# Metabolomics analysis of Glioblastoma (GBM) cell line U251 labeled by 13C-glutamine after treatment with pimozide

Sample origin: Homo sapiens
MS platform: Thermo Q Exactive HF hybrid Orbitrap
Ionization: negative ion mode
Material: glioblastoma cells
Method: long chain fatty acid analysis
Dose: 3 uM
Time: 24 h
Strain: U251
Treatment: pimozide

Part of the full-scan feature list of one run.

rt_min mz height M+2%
5.05 380.907 4.8e5 -
5.05 394.922 4.7e5 -
5.05 396.919 3.7e5 -
5.05 408.936 2.2e5 -
5.05 384.902 1.7e5 -
5.05 352.910 1.7e5 -
5.05 223.020 1.7e5 -
5.05 350.911 1.7e5 -
5.05 354.909 1.4e5 -
5.05 410.934 1.4e5 -
5.05 335.886 1.3e5 -
5.05 335.117 1.1e5 -
5.05 382.902 3.3e5 -
5.05 222.956 2.8e5 -
5.05 283.264 2.7e5 -
5.05 392.922 2.2e5 -
5.05 194.989 2.2e5 -
5.05 378.907 2.2e5 -
5.05 351.902 2.0e5 -
5.05 338.894 1.9e5 -
5.05 265.148 1.8e5 -
5.05 221.025 1.3e5 -
5.05 183.006 2.4e5 -
5.05 366.892 2.3e5 -
5.05 349.903 2.2e5 -
5.05 336.894 1.6e5 -
5.05 365.917 1.1e5 -
5.05 364.893 1.0e5 -
5.05 634.181 3.5e5 -
5.05 209.005 2.8e5 -
5.05 181.010 2.2e5 -
5.05 638.178 2.1e5 -
5.05 620.170 2.0e5 -
5.05 337.888 1.8e5 -
5.06 207.009 2.2e5 -
5.06 264.961 9.2e4 -
5.06 368.891 9.1e4 -
5.06 189.957 3.5e5 -
5.06 301.111 1.7e5 -
5.06 560.145 3.6e5 -
5.06 233.967 3.2e5 -
5.06 247.983 2.4e5 -
5.06 281.143 2.3e5 -
5.06 215.129 8.9e4 -
5.06 250.981 3.0e5 -
5.07 239.129 4.0e5 -
5.07 237.958 1.9e5 -
5.07 275.977 1.1e5 -
5.07 209.963 1.0e5 -
5.07 195.948 1.0e5 -
5.07 207.968 3.7e5 -
5.07 490.193 1.8e5 -
5.07 271.155 5.3e5 -
5.07 253.217 4.2e5 -
5.07 463.013 1.9e5 -
5.07 457.456 1.0e5 -
5.07 193.952 2.2e5 -
5.07 475.208 2.2e5 -
5.07 219.951 2.1e5 -
5.07 261.962 7.9e4 -
5.08 180.974 8.0e4 -
5.08 253.919 1.8e5 -
5.08 192.993 2.2e5 -
5.09 281.248 5.8e5 -
5.09 249.942 5.3e5 -
5.09 223.943 1.8e5 -
5.09 271.192 2.0e5 -
5.09 227.202 2.2e5 -
5.10 187.942 2.2e5 -
5.11 291.007 2.3e5 -
5.11 514.282 1.5e5 -
5.11 267.124 9.2e4 -
5.11 201.113 8.3e4 -
5.12 199.134 4.1e5 -
5.12 185.119 3.2e5 -
5.13 549.238 3.6e5 -
5.13 463.014 8.8e4 -
5.13 281.176 1.9e5 -
5.13 464.233 1.6e5 -
5.13 212.661 1.6e5 -
5.14 225.150 1.5e5 -
5.16 534.224 1.4e5 -
5.16 255.026 7.9e4 -
5.16 329.161 2.3e5 -
5.17 279.127 2.4e5 -
5.17 515.229 1.9e5 -
5.17 319.004 8.6e4 -
5.17 464.233 1.3e5 -
5.18 475.208 1.5e5 -
5.19 227.129 1.6e5 -
5.19 492.207 1.5e5 -
5.19 270.143 1.4e5 -
5.19 254.069 1.3e5 -
5.20 311.150 1.6e5 -
5.21 477.218 1.3e5 -
5.22 281.143 2.0e5 -
5.22 463.014 9.5e4 -
5.23 416.022 1.6e5 -
5.24 245.003 1.2e5 -
5.25 212.657 1.5e5 -
